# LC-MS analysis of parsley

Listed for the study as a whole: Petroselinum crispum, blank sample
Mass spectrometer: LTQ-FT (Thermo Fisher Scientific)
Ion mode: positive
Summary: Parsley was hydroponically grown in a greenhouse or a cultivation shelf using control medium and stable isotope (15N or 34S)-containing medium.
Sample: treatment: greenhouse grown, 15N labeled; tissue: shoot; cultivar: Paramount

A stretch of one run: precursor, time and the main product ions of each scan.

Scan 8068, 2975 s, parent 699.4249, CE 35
Product m/z | 664.072 | 662.987 | 681.225 | 667.294 | 237.008 | 649.364 | 236.237 | 235.044 | 280.876 | 325.009 | 655.191 | 411.988 | 542.894 | 527.227 | 537.219 | 413.054 | 458.047 | 310.047
Relative | 1.00 | 0.24 | 0.24 | 0.14 | 0.11 | 0.10 | 0.07 | 0.07 | 0.06 | 0.06 | 0.05 | 0.05 | 0.04 | 0.03 | 0.03 | 0.03 | 0.03 | 0.03

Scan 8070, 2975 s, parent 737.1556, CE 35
Product m/z | 271.073 | 519.122 | 651.121 | 433.121 | 489.179 | 475.144 | 719.007 | 693.204
Relative | 1.00 | 0.53 | 0.14 | 0.05 | 0.04 | 0.04 | 0.03 | 0.02

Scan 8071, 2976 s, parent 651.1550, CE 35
Product m/z | 271.041 | 521.081 | 272.136 | 273.184 | 520.336 | 635.156 | 519.150 | 567.191 | 435.120 | 617.181 | 477.171 | 609.050 | 434.184 | 365.102 | 433.237 | 502.260 | 562.971 | 503.106
Relative | 1.00 | 0.95 | 0.76 | 0.59 | 0.37 | 0.22 | 0.22 | 0.18 | 0.07 | 0.06 | 0.05 | 0.04 | 0.03 | 0.03 | 0.03 | 0.03 | 0.02 | 0.02

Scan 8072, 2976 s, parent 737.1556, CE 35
Product m/z | 271.056 | 272.033 | 520.122 | 519.075 | 652.241 | 720.182 | 434.162 | 490.288 | 489.164 | 433.067 | 694.053 | 502.040 | 651.417 | 476.163
Relative | 1.00 | 0.75 | 0.73 | 0.28 | 0.18 | 0.09 | 0.06 | 0.05 | 0.04 | 0.04 | 0.03 | 0.02 | 0.02 | 0.02

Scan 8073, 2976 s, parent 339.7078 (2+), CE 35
Product m/z | 321.234 | 311.204 | 293.229 | 294.750 | 295.528 | 312.127 | 324.143 | 296.352 | 322.343 | 307.125 | 215.011 | 267.161 | 283.205 | 177.220 | 262.259 | 298.252 | 268.006 | 303.362
Relative | 1.00 | 0.52 | 0.27 | 0.26 | 0.20 | 0.19 | 0.19 | 0.19 | 0.18 | 0.16 | 0.16 | 0.15 | 0.11 | 0.09 | 0.08 | 0.07 | 0.07 | 0.07

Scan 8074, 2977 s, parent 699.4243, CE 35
Product m/z | 664.142 | 681.411 | 663.135 | 667.353 | 281.995 | 237.048 | 324.958 | 236.003 | 370.071 | 661.910 | 238.201 | 545.070 | 234.949 | 369.079 | 680.745 | 367.043 | 649.153 | 280.986
Relative | 1.00 | 0.20 | 0.13 | 0.12 | 0.10 | 0.09 | 0.07 | 0.06 | 0.06 | 0.06 | 0.05 | 0.05 | 0.05 | 0.04 | 0.04 | 0.04 | 0.04 | 0.04

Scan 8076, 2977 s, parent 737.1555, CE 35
Product m/z | 271.070 | 519.075 | 272.081 | 520.077 | 651.020 | 652.104 | 489.119 | 490.172 | 433.128 | 720.022 | 719.027 | 475.113 | 694.170
Relative | 1.00 | 0.52 | 0.32 | 0.32 | 0.11 | 0.10 | 0.05 | 0.04 | 0.04 | 0.03 | 0.03 | 0.02 | 0.02

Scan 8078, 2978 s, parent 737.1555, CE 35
Product m/z | 271.010 | 521.234 | 272.088 | 273.137 | 520.314 | 653.180 | 519.153 | 491.201 | 435.094 | 721.225 | 652.565 | 695.101 | 433.939 | 484.721 | 477.317 | 651.565 | 489.316 | 694.427
Relative | 1.00 | 0.70 | 0.57 | 0.45 | 0.26 | 0.24 | 0.23 | 0.08 | 0.08 | 0.08 | 0.05 | 0.05 | 0.04 | 0.04 | 0.04 | 0.04 | 0.03 | 0.03

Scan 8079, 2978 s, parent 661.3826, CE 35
Product m/z | 630.273 | 618.567 | 432.181 | 617.289 | 476.193 | 442.178 | 585.348 | 234.871 | 631.202 | 305.192 | 486.368 | 601.859 | 221.924 | 644.432 | 496.079 | 377.106
Relative | 1.00 | 0.07 | 0.07 | 0.06 | 0.06 | 0.05 | 0.05 | 0.05 | 0.04 | 0.04 | 0.04 | 0.04 | 0.04 | 0.04 | 0.04 | 0.03

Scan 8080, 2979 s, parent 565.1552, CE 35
Product m/z | 271.106 | 433.179 | 317.082 | 528.963 | 403.110 | 547.203 | 191.091 | 416.492 | 546.190 | 504.127
Relative | 1.00 | 0.55 | 0.18 | 0.17 | 0.08 | 0.07 | 0.04 | 0.03 | 0.03 | 0.03

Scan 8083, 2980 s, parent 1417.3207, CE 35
Product m/z | 1389.526 | 922.458 | 919.579
Relative | 1.00 | 0.97 | 0.43

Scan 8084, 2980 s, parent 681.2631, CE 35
Product m/z | 301.128 | 549.143 | 286.019 | 595.100 | 433.199 | 463.071 | 258.143 | 505.085
Relative | 1.00 | 0.48 | 0.08 | 0.04 | 0.03 | 0.03 | 0.02 | 0.02

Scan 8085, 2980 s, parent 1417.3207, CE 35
Product m/z | 750.932 | 1285.994 | 587.137 | 1172.747 | 1256.587
Relative | 1.00 | 0.47 | 0.47 | 0.33 | 0.29

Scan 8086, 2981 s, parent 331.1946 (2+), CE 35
Product m/z | 312.323 | 313.276 | 285.165 | 106.107 | 271.183 | 286.302 | 315.994 | 303.286 | 287.089 | 214.444 | 102.018 | 136.980 | 169.158 | 230.921 | 248.851 | 306.941 | 233.146 | 194.111
Relative | 1.00 | 0.65 | 0.17 | 0.15 | 0.12 | 0.10 | 0.09 | 0.07 | 0.06 | 0.05 | 0.05 | 0.04 | 0.03 | 0.03 | 0.03 | 0.03 | 0.02 | 0.02

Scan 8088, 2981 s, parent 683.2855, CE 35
Product m/z | 651.241 | 301.112 | 551.139 | 302.083 | 303.205 | 525.163 | 550.302 | 633.303 | 549.100 | 467.240 | 493.135 | 511.066 | 286.082 | 597.153 | 647.358 | 607.248 | 287.084 | 665.244
Relative | 1.00 | 0.65 | 0.53 | 0.45 | 0.44 | 0.30 | 0.19 | 0.12 | 0.12 | 0.12 | 0.10 | 0.09 | 0.08 | 0.07 | 0.06 | 0.06 | 0.06 | 0.05

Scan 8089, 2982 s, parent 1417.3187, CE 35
Product m/z | 1138.581 | 763.707
Relative | 1.00 | 0.25

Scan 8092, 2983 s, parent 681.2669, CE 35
Product m/z | 301.090 | 549.041 | 286.091 | 595.046 | 463.085 | 433.235 | 505.152 | 258.064
Relative | 1.00 | 0.49 | 0.09 | 0.04 | 0.04 | 0.03 | 0.03 | 0.02

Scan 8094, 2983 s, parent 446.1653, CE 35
Product m/z | 181.036 | 205.071 | 393.038 | 428.946 | 247.051 | 289.165 | 375.015 | 153.038 | 271.084 | 410.809 | 149.101 | 266.073 | 188.945 | 230.976 | 248.079 | 307.076 | 173.000 | 222.876
Relative | 1.00 | 0.47 | 0.33 | 0.32 | 0.28 | 0.28 | 0.10 | 0.08 | 0.07 | 0.06 | 0.06 | 0.05 | 0.05 | 0.04 | 0.03 | 0.03 | 0.03 | 0.03

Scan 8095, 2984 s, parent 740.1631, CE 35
Product m/z | 272.060 | 271.057 | 521.124 | 273.147 | 522.168 | 520.130 | 654.173 | 653.100 | 519.064 | 274.159 | 652.394 | 491.230 | 722.118 | 435.119 | 434.064 | 492.203 | 721.128 | 696.160
Relative | 1.00 | 0.93 | 0.62 | 0.62 | 0.49 | 0.36 | 0.22 | 0.17 | 0.17 | 0.15 | 0.08 | 0.06 | 0.06 | 0.05 | 0.04 | 0.04 | 0.04 | 0.04

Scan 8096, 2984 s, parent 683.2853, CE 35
Product m/z | 301.156 | 651.173 | 551.168 | 302.173 | 303.092 | 525.162 | 550.175 | 597.067 | 549.154 | 285.992 | 493.253 | 467.234 | 633.315 | 287.093 | 647.215 | 511.157 | 465.144 | 288.145
Relative | 1.00 | 0.86 | 0.83 | 0.73 | 0.62 | 0.29 | 0.23 | 0.14 | 0.13 | 0.12 | 0.11 | 0.10 | 0.09 | 0.09 | 0.08 | 0.07 | 0.07 | 0.06

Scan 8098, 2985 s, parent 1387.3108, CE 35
Product m/z | 651.275
Relative | 1.00

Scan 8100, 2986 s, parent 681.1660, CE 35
Product m/z | 301.044 | 549.027 | 286.163 | 595.020 | 463.184 | 257.977 | 505.100 | 433.079
Relative | 1.00 | 0.48 | 0.09 | 0.05 | 0.05 | 0.03 | 0.03 | 0.03

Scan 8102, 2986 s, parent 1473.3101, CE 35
Product m/z | 1428.506 | 739.423
Relative | 1.00 | 0.90

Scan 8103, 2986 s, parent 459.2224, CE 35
Product m/z | 211.154 | 441.237 | 193.090 | 175.155 | 423.168 | 135.176 | 440.418 | 133.047 | 230.816
Relative | 1.00 | 0.43 | 0.34 | 0.23 | 0.16 | 0.14 | 0.08 | 0.05 | 0.03

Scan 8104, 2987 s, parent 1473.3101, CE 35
Product m/z | 737.244 | 1293.049 | 849.640 | 1442.759 | 1053.180 | 1297.526 | 1298.647
Relative | 1.00 | 0.96 | 0.87 | 0.68 | 0.53 | 0.43 | 0.31

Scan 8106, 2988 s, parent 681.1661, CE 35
Product m/z | 301.049 | 549.066 | 286.096 | 595.006 | 463.156 | 505.116 | 433.250 | 258.060
Relative | 1.00 | 0.50 | 0.10 | 0.05 | 0.04 | 0.03 | 0.03 | 0.03

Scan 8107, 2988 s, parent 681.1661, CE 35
Product m/z | 301.111 | 549.049 | 302.111 | 550.093 | 286.080 | 595.069 | 463.052 | 505.079 | 596.154 | 433.118 | 258.133
Relative | 1.00 | 0.44 | 0.21 | 0.17 | 0.10 | 0.06 | 0.05 | 0.04 | 0.03 | 0.02 | 0.02

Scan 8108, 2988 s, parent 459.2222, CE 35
Product m/z | 211.158 | 441.122 | 193.039 | 175.115 | 423.061 | 135.066 | 440.348 | 133.063 | 230.926
Relative | 1.00 | 0.35 | 0.31 | 0.20 | 0.18 | 0.14 | 0.04 | 0.04 | 0.03

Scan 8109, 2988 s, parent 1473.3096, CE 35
Product m/z | 790.781 | 689.366 | 1237.149 | 1309.599 | 546.757 | 736.994 | 1004.198 | 1138.061
Relative | 1.00 | 0.88 | 0.60 | 0.53 | 0.47 | 0.30 | 0.30 | 0.25

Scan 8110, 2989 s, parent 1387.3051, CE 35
Product m/z | 1298.951 | 1180.896 | 601.123
Relative | 1.00 | 0.80 | 0.44
